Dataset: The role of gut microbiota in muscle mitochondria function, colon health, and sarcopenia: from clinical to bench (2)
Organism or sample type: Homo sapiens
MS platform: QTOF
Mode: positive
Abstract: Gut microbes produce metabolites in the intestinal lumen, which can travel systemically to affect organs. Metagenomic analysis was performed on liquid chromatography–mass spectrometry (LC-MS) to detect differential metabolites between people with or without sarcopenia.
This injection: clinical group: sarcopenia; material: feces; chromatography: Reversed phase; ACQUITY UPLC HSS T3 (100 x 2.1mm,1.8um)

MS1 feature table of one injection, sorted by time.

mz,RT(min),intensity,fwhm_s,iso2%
362.204,2.86,3.1e2,2,-
247.145,2.87,5.2e2,4,-
245.132,2.88,1.2e3,3,-
311.110,2.88,6.9e2,3,-
89.060,2.88,3.8e2,2,-
112.953,2.88,2.9e2,9,-
232.097,2.88,1.2e3,3,-
197.080,2.88,3.6e2,3,-
143.020,2.89,2.9e2,5,-
291.171,2.90,1.2e3,6,-
278.174,2.90,1.2e3,5,-
293.179,2.90,1.0e3,4,-
136.923,2.90,4.1e2,27,-
191.022,2.90,3.1e2,7,-
281.995,2.91,1.3e3,3,-
335.159,2.91,1.3e3,4,-
525.251,2.91,7.2e2,6,-
286.951,2.91,6.2e2,2,-
305.152,2.91,3.7e2,11,-
289.939,2.91,3.3e2,24,-
303.135,2.92,9.3e2,4,-
184.112,2.92,7.4e2,5,-
319.165,2.92,4.7e2,6,-
130.064,2.92,3.4e2,6,-
217.097,2.93,8.8e2,3,-
126.999,2.93,3.6e2,4,-
263.139,2.93,1.2e3,13,-
169.079,2.93,1.1e3,5,-
160.076,2.93,6.6e2,3,-
191.155,2.93,6.5e2,7,-
285.124,2.93,3.5e2,8,-
166.087,2.94,2.7e2,3,-
180.102,2.95,1.1e3,4,-
137.097,2.95,2.9e2,4,-
286.144,2.96,1.2e3,4,-
213.112,2.96,7.1e2,51,-
214.155,2.96,5.4e2,4,-
239.135,2.96,4.6e2,3,-
155.107,2.96,3.9e2,23,-
181.086,2.96,3.6e2,12,-
172.989,2.96,3.1e2,4,-
321.145,2.98,3.8e2,6,-
271.115,2.98,3.2e2,10,-
225.074,2.98,4.6e2,3,-
193.170,2.98,3.9e2,3,-
281.099,2.98,3.7e2,3,-
167.070,2.98,3.5e2,2,-
330.238,2.98,3.1e2,4,-
376.222,2.99,4.6e2,6,-
235.095,2.99,3.5e2,13,-
279.170,3.00,1.1e3,3,-
340.211,3.00,4.5e2,3,-
291.133,3.00,3.6e2,5,-
281.149,3.01,9.3e2,5,-
185.129,3.01,9.1e2,2,-
183.101,3.01,5.9e2,34,-
123.081,3.01,4.2e2,6,-
329.150,3.01,3.9e2,3,-
111.080,3.01,3.7e2,9,-
326.175,3.01,3.4e2,6,-
309.180,3.02,1.2e3,4,-
324.182,3.03,3.2e2,2,-
319.166,3.03,2.5e2,4,-
95.086,3.03,7.2e2,5,-
113.986,3.03,6.3e2,2,-
71.049,3.03,3.4e2,3,-
267.121,3.04,9.6e2,11,-
207.079,3.04,7.8e2,3,-
283.065,3.04,6.6e2,2,-
264.070,3.04,6.1e2,3,-
569.277,3.05,8.1e2,6,-
299.196,3.05,6.5e2,3,-
564.320,3.05,4.3e2,6,-
402.233,3.06,7.3e2,2,-
407.188,3.06,6.3e2,2,-
295.162,3.06,3.2e2,3,-
239.089,3.06,2.7e2,6,-
248.140,3.07,9.5e2,4,-
109.064,3.07,5.2e2,26,-
288.126,3.07,3.9e2,3,-
87.044,3.07,3.3e2,6,-
125.059,3.07,2.8e2,6,-
214.087,3.08,1.3e3,3,-
236.164,3.08,1.2e3,4,-
168.033,3.08,6.3e2,3,-
168.081,3.08,4.7e2,2,-
143.073,3.08,3.9e2,2,-
156.080,3.08,2.9e2,3,-
275.139,3.08,7.1e2,3,-
144.081,3.08,6.1e2,4,-
187.027,3.08,6.0e2,2,-
201.992,3.08,5.7e2,3,-
243.018,3.08,3.9e2,2,-
209.010,3.08,3.8e2,2,-
471.354,3.09,6.1e2,2,-
260.186,3.09,5.3e2,3,-
320.185,3.09,5.1e2,3,-
284.996,3.09,4.3e2,2,-
70.958,3.09,3.3e2,14,-
241.106,3.09,2.9e2,7,-
195.101,3.10,6.7e2,16,-
79.055,3.10,4.9e2,34,-
181.086,3.10,2.5e2,9,-
204.113,3.11,5.5e2,4,-
107.049,3.11,4.2e2,11,-
333.181,3.11,4.1e2,5,-
311.145,3.11,3.9e2,5,-
235.095,3.11,2.8e2,4,-
227.127,3.12,9.1e2,23,-
311.147,3.12,3.9e2,16,-
139.075,3.12,2.7e2,5,-
297.130,3.12,2.6e2,5,-
99.044,3.13,8.8e2,42,-
130.065,3.13,5.4e2,11,-
360.191,3.13,5.1e2,4,-
330.238,3.13,4.5e2,6,-
107.967,3.13,2.8e2,5,-
100.076,3.13,7.3e2,5,-
153.054,3.13,4.2e2,2,-
239.132,3.13,3.1e2,3,-
295.162,3.13,2.4e2,3,-
113.060,3.14,5.6e2,54,-
247.144,3.14,5.2e2,4,-
347.163,3.14,4.9e2,2,-
403.130,3.14,4.6e2,2,-
53.019,3.14,4.5e2,11,-
97.065,3.14,4.4e2,17,-
335.159,3.14,3.5e2,2,-
136.923,3.14,3.0e2,2,-
74.932,3.14,2.6e2,2,-
207.101,3.15,1.0e3,21,-
307.165,3.15,8.0e2,4,-
93.070,3.15,3.6e2,20,-
272.937,3.15,2.9e2,8,-
338.967,3.15,2.6e2,5,-
313.155,3.16,1.1e3,3,-
265.105,3.16,9.2e2,20,-
269.137,3.16,7.6e2,13,-
253.143,3.16,4.7e2,19,-
91.055,3.16,4.2e2,16,-
149.097,3.16,3.7e2,14,-
275.103,3.16,3.2e2,2,-
174.112,3.16,3.0e2,5,-
126.022,3.16,3.0e2,7,-
289.939,3.16,2.6e2,6,-
293.138,3.16,2.5e2,4,-
377.146,3.17,9.3e2,3,-
291.136,3.17,4.8e2,2,-
230.117,3.17,3.8e2,2,-
239.127,3.17,3.8e2,7,-
230.138,3.17,3.7e2,2,-
111.044,3.17,3.6e2,3,-
125.026,3.18,3.4e2,17,-
168.081,3.18,3.3e2,3,-
267.120,3.18,9.1e2,8,-
613.302,3.18,8.2e2,9,-
477.230,3.18,6.9e2,2,-
472.274,3.18,6.2e2,2,-
215.126,3.18,6.2e2,16,-
85.065,3.18,3.7e2,16,-
228.124,3.19,7.0e2,2,-
302.151,3.19,6.6e2,6,-
210.115,3.19,4.7e2,10,-
123.081,3.19,3.5e2,4,-
111.080,3.19,3.1e2,3,-
285.127,3.19,3.1e2,10,-
139.075,3.19,2.5e2,2,-
223.124,3.20,5.2e2,3,-
607.380,3.20,5.0e2,6,-
107.086,3.20,4.6e2,21,-
315.135,3.20,4.1e2,4,-
282.170,3.20,3.8e2,3,-
243.119,3.20,3.1e2,5,-
226.111,3.20,2.7e2,4,-
608.346,3.21,5.1e2,9,-
169.123,3.21,4.7e2,12,-
262.119,3.22,1.0e3,4,-
256.132,3.22,5.8e2,5,-
322.248,3.22,5.4e2,2,-
391.186,3.22,5.4e2,6,-
241.099,3.22,4.7e2,5,-
91.015,3.22,2.8e2,6,-
378.214,3.22,8.3e2,3,-
451.215,3.22,5.5e2,2,-
158.118,3.23,1.2e3,2,-
349.176,3.23,7.1e2,5,-
446.258,3.23,6.5e2,2,-
223.095,3.24,6.2e2,23,-
269.174,3.25,1.3e3,2,-
283.114,3.25,4.7e2,17,-
304.212,3.25,4.5e2,3,-
160.134,3.25,3.1e2,3,-
359.228,3.25,2.8e2,2,-
165.091,3.26,7.1e2,22,-
280.191,3.26,5.5e2,3,-
334.140,3.26,4.8e2,2,-
281.137,3.26,4.3e2,7,-
279.123,3.26,4.1e2,3,-
191.107,3.26,4.1e2,15,-
122.965,3.26,3.2e2,4,-
338.967,3.26,2.7e2,6,-
209.117,3.27,1.2e3,20,-
225.111,3.27,1.2e3,14,-
258.206,3.27,8.6e2,2,-
418.143,3.27,8.1e2,2,-
275.143,3.27,6.4e2,3,-
309.131,3.27,5.1e2,22,-
109.065,3.27,5.1e2,13,-
251.126,3.27,5.0e2,20,-
266.101,3.27,4.2e2,2,-
111.044,3.27,3.2e2,2,-
211.133,3.27,6.7e2,24,-
282.191,3.28,1.1e3,2,-
343.165,3.28,9.6e2,2,-
652.372,3.28,6.1e2,5,-
283.201,3.29,5.8e2,2,-
164.144,3.31,5.2e2,8,-
657.328,3.32,8.1e2,8,-
115.012,3.32,3.9e2,2,-
521.255,3.33,1.1e3,3,-
516.300,3.33,8.4e2,3,-
149.060,3.33,8.1e2,4,-
307.049,3.33,6.4e2,3,-
322.013,3.33,6.1e2,2,-
226.108,3.33,4.7e2,3,-
224.092,3.33,4.6e2,3,-
123.044,3.33,4.3e2,2,-
247.029,3.33,4.1e2,2,-
191.070,3.34,7.2e2,4,-
291.136,3.34,3.5e2,2,-
156.102,3.36,7.9e2,3,-
279.170,3.36,7.2e2,4,-
277.117,3.36,6.1e2,2,-
210.111,3.36,5.4e2,2,-
138.092,3.37,4.1e2,2,-
347.124,3.37,5.6e2,2,-
459.278,3.38,8.8e2,2,-
194.153,3.38,3.7e2,2,-
495.239,3.38,3.7e2,2,-
130.159,3.38,3.4e2,10,-
281.094,3.40,3.4e2,2,-
163.076,3.41,1.3e3,3,-
322.201,3.41,1.1e3,3,-
325.158,3.41,5.3e2,12,-
213.043,3.41,4.9e2,2,-
376.222,3.41,3.6e2,5,-
701.354,3.42,5.1e2,8,-
115.075,3.42,4.4e2,2,-
135.081,3.42,3.7e2,2,-
171.092,3.42,3.7e2,2,-
274.153,3.42,2.9e2,5,-
68.994,3.42,2.7e2,4,-
253.143,3.42,2.7e2,3,-
295.162,3.42,2.5e2,3,-
696.399,3.43,5.2e2,9,-
230.175,3.44,4.2e2,2,-
164.144,3.45,9.0e2,5,-
223.095,3.45,6.1e2,39,-
425.187,3.45,6.0e2,2,-
239.126,3.45,4.8e2,3,-
262.981,3.45,3.2e2,3,-
330.201,3.46,4.3e2,3,-
293.100,3.46,4.0e2,2,-
184.096,3.46,3.2e2,5,-
100.077,3.46,3.0e2,8,-
565.282,3.47,9.2e2,3,-
109.065,3.47,5.8e2,42,-
208.170,3.47,5.2e2,3,-
323.110,3.47,1.0e3,2,-
209.080,3.47,9.1e2,3,-
427.186,3.47,6.0e2,2,-
191.070,3.47,3.4e2,3,-
136.922,3.47,2.7e2,3,-
338.968,3.47,2.6e2,3,-
293.137,3.48,3.3e2,4,-
125.025,3.48,2.6e2,2,-
85.065,3.49,2.6e2,3,-
144.081,3.50,9.9e2,4,-
740.425,3.50,4.2e2,7,-
423.158,3.50,2.8e2,2,-
243.120,3.51,3.9e2,2,-
195.102,3.51,3.6e2,23,-
288.217,3.51,3.5e2,2,-
321.132,3.51,3.3e2,20,-
745.379,3.51,3.2e2,3,-
283.115,3.52,4.4e2,24,-
245.138,3.52,3.9e2,2,-
534.311,3.52,2.9e2,2,-
121.101,3.52,1.2e3,3,-
128.050,3.52,1.1e3,3,-
191.107,3.52,9.3e2,3,-
106.505,3.52,8.6e2,3,-
138.988,3.52,6.2e2,3,-
283.093,3.52,6.0e2,3,-
236.029,3.52,5.9e2,2,-
210.113,3.52,5.6e2,2,-
170.117,3.52,5.1e2,2,-
245.186,3.52,5.0e2,6,-
286.951,3.52,5.0e2,2,-
163.112,3.52,4.6e2,2,-
271.039,3.52,4.4e2,3,-
160.076,3.52,4.3e2,5,-
309.130,3.52,4.2e2,49,-
202.180,3.52,3.6e2,3,-
341.152,3.52,3.4e2,7,-
53.020,3.52,3.2e2,22,-
344.254,3.53,3.8e2,11,-
79.055,3.54,4.5e2,41,-
69.994,3.54,3.4e2,6,-
169.122,3.54,2.9e2,3,-
149.096,3.54,2.9e2,3,-
361.204,3.55,9.1e2,13,-
239.089,3.55,5.0e2,5,-
107.049,3.55,4.3e2,4,-
253.105,3.55,4.2e2,24,-
147.117,3.55,3.5e2,2,-
255.121,3.55,3.4e2,2,-
232.003,3.55,2.6e2,3,-
243.114,3.56,1.2e3,3,-
251.126,3.56,1.1e3,4,-
323.158,3.56,8.8e2,2,-
135.117,3.56,6.3e2,2,-
165.091,3.56,6.0e2,40,-
345.143,3.56,5.8e2,2,-
198.128,3.56,5.8e2,4,-
93.070,3.56,4.1e2,36,-
141.091,3.56,3.7e2,13,-
405.112,3.57,1.1e3,3,-
207.100,3.57,7.4e2,38,-
332.243,3.57,5.8e2,3,-
253.067,3.57,5.3e2,2,-
205.044,3.57,4.9e2,2,-
153.091,3.57,4.9e2,28,-
107.086,3.57,3.9e2,8,-
169.086,3.57,2.8e2,4,-
199.028,3.57,7.2e2,2,-
383.130,3.57,4.6e2,2,-
195.138,3.57,4.3e2,3,-
285.130,3.57,3.9e2,19,-
311.241,3.57,3.6e2,4,-
609.308,3.58,8.4e2,3,-
271.151,3.58,5.3e2,6,-
240.054,3.58,4.9e2,2,-
327.134,3.58,4.7e2,3,-
137.060,3.58,2.4e2,3,-
305.150,3.59,9.2e2,3,-
319.129,3.59,7.9e2,3,-
341.110,3.59,7.7e2,3,-
213.112,3.59,3.4e2,9,-
109.101,3.59,3.3e2,2,-
425.171,3.59,3.2e2,2,-
262.180,3.60,6.8e2,5,-
95.049,3.60,6.2e2,37,-
248.089,3.61,8.2e2,3,-
180.102,3.61,7.3e2,2,-
283.152,3.61,6.4e2,40,-
226.109,3.61,4.2e2,5,-
212.129,3.61,3.6e2,3,-
491.298,3.62,5.5e2,2,-
342.201,3.62,4.8e2,3,-
585.287,3.62,8.9e2,2,-
255.121,3.62,3.5e2,7,-
323.196,3.63,5.9e2,8,-
270.148,3.63,4.7e2,5,-
323.147,3.63,3.6e2,2,-
87.044,3.64,7.8e2,18,-
284.164,3.64,6.9e2,4,-
241.105,3.64,6.2e2,10,-
600.370,3.64,5.9e2,2,-
279.121,3.65,8.5e2,32,-
401.171,3.65,5.6e2,2,-
209.080,3.65,5.3e2,2,-
622.352,3.65,4.6e2,3,-
151.075,3.65,3.3e2,16,-
357.181,3.66,7.8e2,4,-
205.122,3.66,4.7e2,44,-
365.193,3.66,4.4e2,7,-
347.157,3.66,3.0e2,5,-
138.092,3.67,1.0e3,5,-
281.136,3.67,8.7e2,49,-
293.185,3.67,6.4e2,4,-
111.044,3.67,3.1e2,12,-
110.097,3.67,6.7e2,3,-
113.060,3.67,5.7e2,56,-
323.157,3.67,5.6e2,2,-
210.111,3.67,5.4e2,4,-
345.142,3.67,5.1e2,3,-
182.081,3.67,4.0e2,4,-
85.065,3.67,2.9e2,4,-
237.110,3.68,8.3e2,30,-
473.239,3.68,8.0e2,4,-
653.334,3.68,7.9e2,2,-
131.950,3.68,3.3e2,5,-
137.096,3.68,2.9e2,8,-
139.075,3.68,2.9e2,3,-
211.133,3.69,1.3e3,4,-
169.123,3.69,3.3e2,15,-
163.134,3.69,3.1e2,5,-
111.080,3.69,2.5e2,5,-
225.111,3.70,1.2e3,6,-
